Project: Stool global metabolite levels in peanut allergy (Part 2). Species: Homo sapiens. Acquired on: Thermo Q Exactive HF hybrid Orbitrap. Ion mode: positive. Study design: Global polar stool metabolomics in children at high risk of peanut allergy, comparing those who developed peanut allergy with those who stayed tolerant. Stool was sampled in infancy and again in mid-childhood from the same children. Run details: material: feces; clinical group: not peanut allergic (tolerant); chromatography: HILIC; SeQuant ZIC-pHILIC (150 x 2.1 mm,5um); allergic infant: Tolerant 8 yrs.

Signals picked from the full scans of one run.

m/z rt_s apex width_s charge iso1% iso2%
126.0556 365 1.9e5 11 - - -
264.1454 365 1.8e5 28 - - -
280.1278 365 1.8e5 26 - - -
134.0275 365 1.5e5 15 - - -
211.0824 365 1.5e5 11 - - -
314.1557 365 1.3e5 32 - - -
216.0332 365 1.3e5 18 - - -
236.0908 365 1.3e5 21 - - -
294.2524 365 1.2e5 38 - - -
251.1070 367 2.6e5 31 - - -
229.0972 367 2.3e5 12 - - -
238.1064 367 1.9e5 80 - - -
139.0392 367 1.7e5 12 - - -
226.1069 367 1.5e5 18 - - -
286.1775 367 1.4e5 49 - - -
72.0816 367 1.4e5 46 - - -
142.0867 367 1.2e5 11 - - -
248.1117 368 2.3e5 46 - - -
202.1805 368 1.4e5 25 - - -
236.1848 368 1.3e5 50 - - -
225.1070 368 1.2e5 17 - - -
251.1151 368 1.2e5 24 - - -
152.1285 369 1.9e5 8 - - -
187.0375 369 1.4e5 8 - - -
187.1300 369 1.4e5 17 - - -
139.0182 369 1.3e5 19 - - -
191.1027 369 1.2e5 17 - - -
204.1097 371 2.4e5 17 - - -
306.1167 371 2.3e5 43 - - -
161.1006 371 2.0e5 17 - - -
139.0394 371 1.9e5 9 - - -
125.0712 371 1.2e5 18 - - -
170.0565 372 6.4e5 15 - - -
156.0659 372 4.9e5 33 - - -
226.1276 372 3.4e5 7 - - -
159.0849 372 3.3e5 36 - - -
256.0824 372 3.3e5 30 - - -
188.0801 372 2.3e5 18 - - -
224.0922 372 2.3e5 21 - - -
305.1227 372 2.0e5 25 - - -
201.1237 372 1.8e5 38 - - -
134.0276 372 1.4e5 7 - - -
197.0675 372 1.4e5 21 - - -
289.1197 372 1.3e5 24 - - -
267.1349 374 3.9e5 36 - - -
254.1223 374 3.8e5 55 - - -
256.0805 374 2.9e5 28 - - -
306.1197 374 2.5e5 49 - - -
222.0877 374 2.4e5 24 - - -
253.1171 374 2.0e5 10 - - -
268.0939 374 1.8e5 23 - - -
146.1178 374 1.7e5 17 - - -
211.0834 374 1.3e5 17 - - -
375.2002 374 1.3e5 8 - - -
243.1046 374 1.2e5 28 - - -
312.1537 374 1.1e5 43 - - -
289.1169 374 1.1e5 28 - - -
158.0927 375 6.9e5 17 - - -
180.0659 375 6.2e5 25 - - -
195.0864 375 2.4e5 19 - - -
220.0584 375 2.4e5 23 - - -
245.0579 375 2.2e5 23 - - -
257.1119 375 2.1e5 32 - - -
171.0356 375 1.8e5 24 - - -
187.0361 375 1.6e5 17 - - -
197.1286 375 1.4e5 25 - - -
81.0453 375 1.3e5 16 - - -
408.2360 375 1.2e5 15 - - -
199.1079 377 6.5e5 21 - - -
267.1327 377 4.2e5 22 - - -
254.1242 377 4.0e5 61 - - -
290.1696 377 3.5e5 52 - - -
245.0601 377 2.8e5 22 - - -
243.1329 377 2.6e5 29 - - -
198.0765 377 2.5e5 43 - - -
227.1391 377 2.5e5 23 - - -
374.2265 377 2.2e5 25 - - -
305.1257 377 1.9e5 25 - - -
151.0619 377 1.9e5 16 - - -
233.1126 377 1.5e5 21 - - -
268.1269 377 1.3e5 32 - - -
297.1430 377 1.1e5 47 - - -
232.1169 378 2.7e5 52 - - -
236.0920 378 1.7e5 23 - - -
298.1745 378 1.6e5 25 - - -
325.0834 378 1.3e5 17 - - -
247.1098 378 1.2e5 27 - - -
339.1649 378 1.1e5 14 - - -
182.0816 380 4.4e5 51 - - -
269.1142 380 3.1e5 34 - - -
167.0456 380 2.2e5 20 - - -
220.1762 380 2.0e5 19 - - -
268.0914 380 1.8e5 23 - - -
146.9807 380 1.4e5 41 - - -
166.0867 380 1.1e5 50 - - -
226.1075 381 3.4e5 21 - - -
261.1627 381 3.4e5 23 - - -
257.1141 381 2.4e5 33 - - -
132.1024 381 2.3e5 10 - - -
241.1166 381 2.2e5 25 - - -
